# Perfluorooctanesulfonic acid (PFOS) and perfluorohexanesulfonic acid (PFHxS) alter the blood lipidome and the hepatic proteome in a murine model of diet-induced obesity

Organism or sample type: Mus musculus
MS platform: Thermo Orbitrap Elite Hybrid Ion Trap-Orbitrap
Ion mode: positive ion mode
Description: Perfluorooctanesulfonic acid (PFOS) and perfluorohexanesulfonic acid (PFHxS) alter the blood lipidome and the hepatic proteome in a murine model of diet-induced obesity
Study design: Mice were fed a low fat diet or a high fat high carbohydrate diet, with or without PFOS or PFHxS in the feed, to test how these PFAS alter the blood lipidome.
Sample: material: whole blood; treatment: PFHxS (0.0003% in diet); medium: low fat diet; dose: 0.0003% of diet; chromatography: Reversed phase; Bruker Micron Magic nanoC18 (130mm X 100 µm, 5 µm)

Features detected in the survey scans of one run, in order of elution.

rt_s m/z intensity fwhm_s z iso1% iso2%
2080 397.274 1.8e3 27 - - -
2080 564.108 1.5e3 25 - - -
2083 421.220 2.6e3 71 - - -
2083 558.317 2.2e3 100 - - -
2088 518.323 6.0e3 150 - - -
2088 636.368 4.1e3 168 - - -
2092 501.086 4.2e3 68 - - -
2092 891.474 3.8e3 64 - - -
2092 913.519 3.4e3 62 - - -
2092 351.214 2.7e3 137 - - -
2092 564.310 2.3e3 20 - - -
2092 479.261 2.2e3 161 - - -
2092 1155.631 2.0e3 45 - - -
2097 575.104 6.9e3 91 1 43 33
2097 736.431 3.2e3 119 - - -
2097 608.869 3.1e3 61 - - -
2097 619.358 3.1e3 45 - - -
2097 507.279 3.0e3 58 - - -
2097 603.380 2.9e3 27 - - -
2097 583.846 2.8e3 20 - - -
2097 869.493 2.3e3 45 - - -
2097 501.316 2.2e3 98 - - -
2097 433.204 1.9e3 17 - - -
2100 571.344 1.3e4 98 1 29 -
2100 491.050 1.0e4 46 1 29 -
2100 652.393 7.4e3 50 2 65 -
2100 1023.553 7.3e3 55 1 49 -
2100 638.894 6.3e3 31 2 61 -
2100 1067.579 5.9e3 58 1 56 -
2100 935.501 5.8e3 58 1 40 -
2100 627.872 5.7e3 34 2 73 -
2100 660.906 5.7e3 42 2 64 -
2100 682.919 5.5e3 39 2 71 -
2100 1001.571 5.3e3 62 1 53 -
2100 647.407 4.9e3 34 2 56 -
2100 536.334 4.6e3 140 - - -
2100 704.932 4.4e3 31 - - -
2100 616.880 4.3e3 31 2 58 -
2100 527.318 3.8e3 82 - - -
2100 564.342 3.6e3 71 - - -
